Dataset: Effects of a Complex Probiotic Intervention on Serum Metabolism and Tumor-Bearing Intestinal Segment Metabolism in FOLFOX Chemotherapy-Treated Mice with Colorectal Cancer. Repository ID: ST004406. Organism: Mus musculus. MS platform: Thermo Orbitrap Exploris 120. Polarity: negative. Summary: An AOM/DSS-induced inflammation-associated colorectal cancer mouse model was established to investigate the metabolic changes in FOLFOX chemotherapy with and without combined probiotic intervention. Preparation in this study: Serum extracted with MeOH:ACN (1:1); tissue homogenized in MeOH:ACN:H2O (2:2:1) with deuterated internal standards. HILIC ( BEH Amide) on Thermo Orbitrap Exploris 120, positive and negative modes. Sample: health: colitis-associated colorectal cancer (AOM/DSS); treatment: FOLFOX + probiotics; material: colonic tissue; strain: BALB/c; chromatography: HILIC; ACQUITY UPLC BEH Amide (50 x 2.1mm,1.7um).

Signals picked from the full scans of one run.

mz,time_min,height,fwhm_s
223.027,0.27,9.0e6,3
313.077,0.27,6.5e6,3
536.502,0.27,6.0e6,2
285.221,0.27,2.4e6,3
205.159,0.27,1.9e6,2
309.221,0.27,1.5e6,3
297.046,0.27,1.4e6,3
240.058,0.27,1.3e6,3
241.055,0.27,1.1e6,3
224.026,0.27,1.1e6,3
203.001,0.27,8.1e5,3
225.024,0.27,7.7e5,3
415.304,0.28,3.3e7,3
597.482,0.28,2.2e7,2
413.289,0.28,1.5e7,3
389.289,0.28,1.3e7,2
437.289,0.28,9.6e6,2
439.305,0.28,5.9e6,2
233.011,0.28,5.3e6,3
461.288,0.28,4.8e6,2
211.133,0.28,4.7e6,3
417.322,0.28,3.9e6,3
387.273,0.28,3.2e6,2
391.260,0.28,2.0e6,2
82.954,0.28,1.9e6,3
819.513,0.29,4.0e7,2
865.498,0.29,2.4e7,3
841.499,0.29,1.3e7,2
239.128,0.29,1.0e7,3
263.040,0.29,9.5e6,2
843.513,0.29,9.1e6,2
103.003,0.29,8.5e6,2
869.529,0.29,6.8e6,3
845.529,0.29,6.2e6,2
473.216,0.29,5.6e6,2
158.060,0.29,5.1e6,3
75.008,0.29,5.0e6,3
195.138,0.29,4.7e6,3
99.008,0.29,3.7e6,3
847.543,0.29,2.5e6,2
203.019,0.29,2.5e6,2
225.061,0.29,1.7e6,3
129.019,0.29,7.5e5,3
817.498,0.30,2.3e7,3
795.514,0.30,1.9e7,3
821.528,0.30,1.7e7,3
793.498,0.30,1.5e7,2
797.528,0.30,9.0e6,2
799.545,0.30,3.9e6,2
388.251,0.30,2.8e6,2
121.029,0.30,2.1e6,3
390.267,0.30,1.7e6,2
825.556,0.30,1.7e6,2
144.045,0.30,1.2e6,3
225.079,0.30,8.3e5,3
331.262,0.31,1.3e8,2
771.514,0.31,5.6e7,3
773.529,0.31,3.8e7,3
769.499,0.31,2.4e7,3
153.981,0.31,1.9e7,2
333.279,0.31,1.6e7,2
337.309,0.31,1.3e7,2
359.294,0.31,1.0e7,2
357.278,0.31,8.2e6,2
355.262,0.31,6.6e6,2
745.498,0.31,6.5e6,2
335.294,0.31,6.3e6,2
365.341,0.31,4.8e6,2
110.975,0.31,4.3e6,2
174.055,0.31,3.7e6,4
339.326,0.31,1.6e6,3
171.138,0.31,1.3e6,3
80.965,0.31,1.3e6,2
137.024,0.31,1.2e6,2
281.247,0.32,5.0e8,4
303.231,0.32,5.0e8,3
327.231,0.32,3.3e8,3
283.263,0.32,1.6e8,3
305.247,0.32,9.1e7,3
329.247,0.32,3.8e7,4
309.278,0.32,3.2e7,3
307.263,0.32,2.5e7,4
655.470,0.32,2.2e7,3
607.470,0.32,2.0e7,2
187.050,0.32,1.9e7,3
563.502,0.32,1.4e7,2
277.216,0.32,1.3e7,3
561.486,0.32,1.2e7,2
585.485,0.32,1.2e7,3
301.216,0.32,1.0e7,3
609.485,0.32,1.0e7,2
159.056,0.32,9.7e6,3
583.470,0.32,7.6e6,2
565.517,0.32,7.3e6,2
587.501,0.32,6.6e6,2
535.470,0.32,5.3e6,5
762.504,0.32,5.1e6,9
611.500,0.32,4.6e6,3
629.453,0.32,3.2e6,2
786.504,0.32,3.2e6,10
